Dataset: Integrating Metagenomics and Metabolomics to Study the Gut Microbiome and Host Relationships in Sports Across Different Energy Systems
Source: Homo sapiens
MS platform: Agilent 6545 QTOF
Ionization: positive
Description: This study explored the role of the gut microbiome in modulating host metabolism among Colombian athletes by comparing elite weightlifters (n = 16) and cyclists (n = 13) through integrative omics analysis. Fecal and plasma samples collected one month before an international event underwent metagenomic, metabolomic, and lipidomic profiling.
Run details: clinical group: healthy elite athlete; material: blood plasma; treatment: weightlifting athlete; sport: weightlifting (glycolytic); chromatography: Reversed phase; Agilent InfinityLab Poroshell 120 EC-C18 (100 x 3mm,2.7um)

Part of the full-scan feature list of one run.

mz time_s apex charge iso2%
340.394 991 2.5e3 - -
567.461 991 2.0e3 - -
740.638 991 2.0e3 - -
111.117 991 1.8e3 - -
682.510 991 1.7e3 - -
600.470 991 1.7e3 - -
631.483 991 1.6e3 - -
842.607 991 1.3e3 - -
491.374 992 6.3e3 2 -
964.717 992 4.9e3 1 -
441.298 992 4.8e3 - -
591.431 992 3.4e3 - -
184.089 992 3.3e3 - -
748.579 992 2.8e3 - -
778.584 992 2.7e3 - -
587.513 992 2.7e3 - -
543.402 992 2.5e3 - -
197.190 992 2.4e3 - -
457.351 992 2.3e3 - -
726.609 992 2.0e3 - -
1000.289 992 1.9e3 - -
831.631 992 1.7e3 - -
293.175 992 1.6e3 - -
139.111 992 1.6e3 - -
547.521 993 5.7e3 - -
767.539 993 5.4e3 - -
816.643 993 2.2e3 - -
435.367 993 1.8e3 - -
772.525 993 1.6e3 - -
801.583 993 1.4e3 - -
728.576 994 4.3e3 - -
765.565 994 2.8e3 - -
743.609 994 2.7e3 - -
824.610 994 2.6e3 - -
850.665 994 1.7e3 - -
129.018 994 1.6e3 - -
752.607 994 1.5e3 - -
920.691 995 6.0e3 1 -
460.849 995 3.0e3 - -
279.093 995 2.7e3 - -
590.459 995 1.8e3 - -
844.622 995 1.8e3 - -
779.582 995 1.7e3 - -
802.576 995 1.6e3 - -
281.248 996 8.5e3 - -
505.426 996 8.0e3 1 -
565.444 996 3.2e3 - -
263.237 996 2.5e3 - -
854.625 996 2.2e3 - -
767.653 996 1.5e3 - -
876.664 997 8.2e3 1 -
223.064 997 5.4e3 - -
210.185 997 5.2e3 - -
553.391 997 5.0e3 1 -
445.120 997 4.5e3 - -
304.227 997 3.7e3 - -
360.290 997 3.5e3 - -
777.582 997 3.3e3 - -
692.620 997 3.2e3 1 -
799.637 997 3.2e3 - -
898.474 997 1.9e3 - -
684.204 998 8.4e3 - -
798.614 998 7.1e3 - -
446.120 998 2.2e3 - -
356.071 998 2.1e3 - -
429.089 998 1.7e3 - -
230.249 998 1.4e3 - -
425.306 999 7.6e3 - -
454.374 999 2.5e3 - -
532.439 999 1.9e3 - -
283.264 999 1.9e3 - -
809.739 999 1.8e3 - -
866.507 999 1.6e3 - -
794.713 999 1.6e3 - -
384.347 999 1.5e3 - -
846.637 999 1.3e3 - -
835.661 1000 3.0e3 - -
184.088 1000 3.0e3 - -
636.594 1000 2.9e3 - -
832.690 1000 2.7e3 - -
754.575 1000 1.8e3 - -
720.553 1000 1.8e3 - -
62.929 1000 1.8e3 - -
425.364 1001 5.6e3 1 -
565.568 1001 4.2e3 - -
155.070 1001 3.8e3 - -
420.320 1001 3.7e3 - -
826.624 1001 3.3e3 1 -
121.028 1001 2.9e3 - -
399.251 1001 2.2e3 - -
913.326 1001 1.9e3 - -
888.529 1001 1.4e3 - -
751.570 1002 5.3e3 - -
338.378 1002 4.9e3 1 -
281.051 1002 2.8e3 - -
829.607 1002 2.3e3 - -
830.612 1002 2.1e3 - -
768.494 1002 1.8e3 - -
887.531 1002 1.5e3 - -
778.691 1002 1.5e3 - -
127.076 1003 2.2e3 - -
802.591 1003 2.1e3 - -
790.688 1003 1.6e3 - -
795.685 1003 1.5e3 - -
890.505 1003 1.4e3 - -
402.358 1004 2.4e3 - -
393.321 1004 1.6e3 - -
892.513 1004 1.5e3 - -
721.592 1004 1.4e3 - -
685.205 1005 5.3e3 - -
85.101 1005 2.5e3 - -
900.801 1005 1.9e3 - -
122.054 1005 1.6e3 - -
654.605 1006 6.1e3 1 -
496.422 1006 5.5e3 - -
686.202 1006 5.0e3 - -
435.348 1006 3.5e3 - -
924.271 1006 2.9e3 1 68
405.374 1006 2.8e3 - -
441.298 1006 2.6e3 - -
119.086 1006 2.5e3 - -
637.453 1006 2.4e3 - -
779.569 1006 1.5e3 - -
776.609 1007 2.7e3 - -
749.534 1007 2.5e3 - -
675.507 1008 2.0e3 - -
878.482 1008 1.9e3 - -
790.660 1008 1.7e3 - -
285.335 1008 1.6e3 - -
803.541 1009 7.0e3 - -
776.580 1009 5.3e3 - -
502.375 1009 4.1e3 - -
488.396 1009 3.7e3 1 -
497.423 1009 3.6e3 - -
327.254 1009 3.4e3 - -
549.411 1009 1.6e3 - -
846.538 1009 1.3e3 - -
637.501 1010 7.1e3 1 -
615.518 1010 4.4e3 - -
858.650 1010 3.8e3 - -
547.403 1010 3.6e3 - -
543.403 1010 3.3e3 - -
212.238 1010 2.7e3 - -
687.202 1010 2.3e3 - -
680.615 1010 1.6e3 - -
798.600 1011 6.5e3 - -
773.621 1011 5.1e3 - -
391.358 1011 3.7e3 - -
541.450 1011 3.6e3 - -
818.511 1011 3.1e3 - -
950.479 1011 2.6e3 - -
792.680 1011 1.5e3 - -
593.429 1012 2.7e3 - -
587.451 1012 2.2e3 - -
920.469 1012 2.0e3 - -
838.666 1012 1.9e3 - -
837.680 1012 1.6e3 - -
575.502 1012 1.6e3 - -
858.497 1013 7.7e3 - -
540.448 1013 6.1e3 - -
993.755 1013 3.4e3 - -
256.301 1013 2.0e3 - -
912.656 1013 1.7e3 - -
425.399 1014 5.6e3 - -
850.251 1014 4.0e3 1 67
299.259 1014 3.4e3 - -
283.263 1014 3.3e3 - -
571.492 1014 2.8e3 - -
317.270 1014 2.2e3 - -
702.414 1014 2.1e3 - -
903.465 1014 1.9e3 - -
796.740 1014 1.9e3 - -
551.466 1015 6.0e3 1 -
608.394 1015 4.0e3 - -
265.253 1015 3.9e3 - -
607.434 1015 3.1e3 - -
282.251 1015 3.0e3 - -
97.101 1015 2.8e3 - -
233.154 1015 2.6e3 - -
253.253 1015 2.6e3 - -
910.518 1015 2.5e3 - -
890.498 1015 2.4e3 - -
533.457 1015 2.2e3 - -
803.593 1015 1.9e3 - -
399.251 1015 1.7e3 - -
817.639 1015 1.6e3 - -
572.439 1015 1.6e3 - -
885.512 1015 1.5e3 - -
764.596 1016 5.1e3 - -
671.468 1016 3.4e3 - -
1046.794 1016 2.0e3 1 -
720.557 1016 1.9e3 - -
719.538 1016 1.9e3 - -
856.717 1016 1.7e3 - -
802.628 1016 1.6e3 - -
1072.309 1016 1.6e3 - -
686.440 1017 6.3e3 - -
701.411 1017 5.2e3 - -
507.429 1017 3.1e3 - -
998.289 1017 2.1e3 - -
